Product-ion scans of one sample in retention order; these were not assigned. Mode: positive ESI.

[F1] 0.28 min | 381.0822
major (>30%) at m/z 381.083.
minor (<10%) at m/z 115.958, 116.068, 123.081, 144.024, 151.035, 174.991, 177.057, 183.006, 203.079, 230.095, 276.043, 283.052, 379.047.

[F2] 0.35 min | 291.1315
major (>30%) at m/z 291.133.
moderate (10-30%) at m/z 97.008, 191.096, 218.067, 257.985, 265.060.
minor (<10%) at m/z 100.934, 110.034, 127.037, 147.067, 193.077, 200.988, 267.032, 268.008.

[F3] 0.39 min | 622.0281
major (>30%) at m/z 622.030.
moderate (10-30%) at m/z 243.939.
minor (<10%) at m/z 161.978, 164.958, 177.055, 205.925, 228.906, 245.937, 271.950, 331.963, 349.963, 409.073, 492.491, 540.000.

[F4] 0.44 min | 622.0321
major (>30%) at m/z 622.030.
moderate (10-30%) at m/z 241.956, 291.948, 540.001.
minor (<10%) at m/z 105.036, 113.992, 248.913, 268.938, 331.962, 349.092, 373.949, 415.965, 455.999, 579.011.

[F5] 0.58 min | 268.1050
major (>30%) at m/z 136.061, 268.106.
moderate (10-30%) at m/z 115.044, 143.015, 214.938, 240.960, 252.101.
minor (<10%) at m/z 109.102, 121.968, 175.039, 178.962, 190.040, 193.002, 259.057.

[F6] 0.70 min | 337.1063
major (>30%) at m/z 172.976, 177.061, 210.892, 222.891, 227.008, 230.980, 260.972, 290.037, 290.875, 318.984, 320.768, 332.053, 332.942, 335.184.

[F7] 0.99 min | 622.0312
major (>30%) at m/z 622.032.
moderate (10-30%) at m/z 246.923.
minor (<10%) at m/z 162.961, 167.938, 169.093, 183.958, 246.988, 269.939, 287.947, 290.913, 336.946, 440.981, 475.994, 477.988.

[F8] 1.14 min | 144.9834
major (>30%) at m/z 121.965, 144.984.
moderate (10-30%) at m/z 122.971, 123.969, 129.011, 131.963, 133.965.
minor (<10%) at m/z 99.043, 99.080, 105.952, 119.051, 120.995.

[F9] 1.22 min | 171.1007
major (>30%) at m/z 171.099.
moderate (10-30%) at m/z 153.937.
minor (<10%) at m/z 84.962, 100.935, 105.033, 106.944, 107.959, 113.098, 132.984, 141.055, 148.966, 151.078, 163.047.

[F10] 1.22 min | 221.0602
major (>30%) at m/z 186.092, 221.061.
moderate (10-30%) at m/z 158.075, 162.945.
minor (<10%) at m/z 108.066, 142.944, 170.032, 170.068, 185.088.

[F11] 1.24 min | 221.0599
major (>30%) at m/z 186.094, 221.063.
moderate (10-30%) at m/z 185.085, 187.086.
minor (<10%) at m/z 176.995, 199.979, 202.085, 206.034.

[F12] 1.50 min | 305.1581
major (>30%) at m/z 305.160.
moderate (10-30%) at m/z 221.039, 287.985.
minor (<10%) at m/z 97.030, 145.002, 152.079, 174.966, 177.057, 188.924, 192.977, 200.944, 241.144, 243.049, 259.157.

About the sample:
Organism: Citrus sinensis
MS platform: maXis 4G
Strain: Valencia orange
Extract: ethanol
Material: leaf
Title: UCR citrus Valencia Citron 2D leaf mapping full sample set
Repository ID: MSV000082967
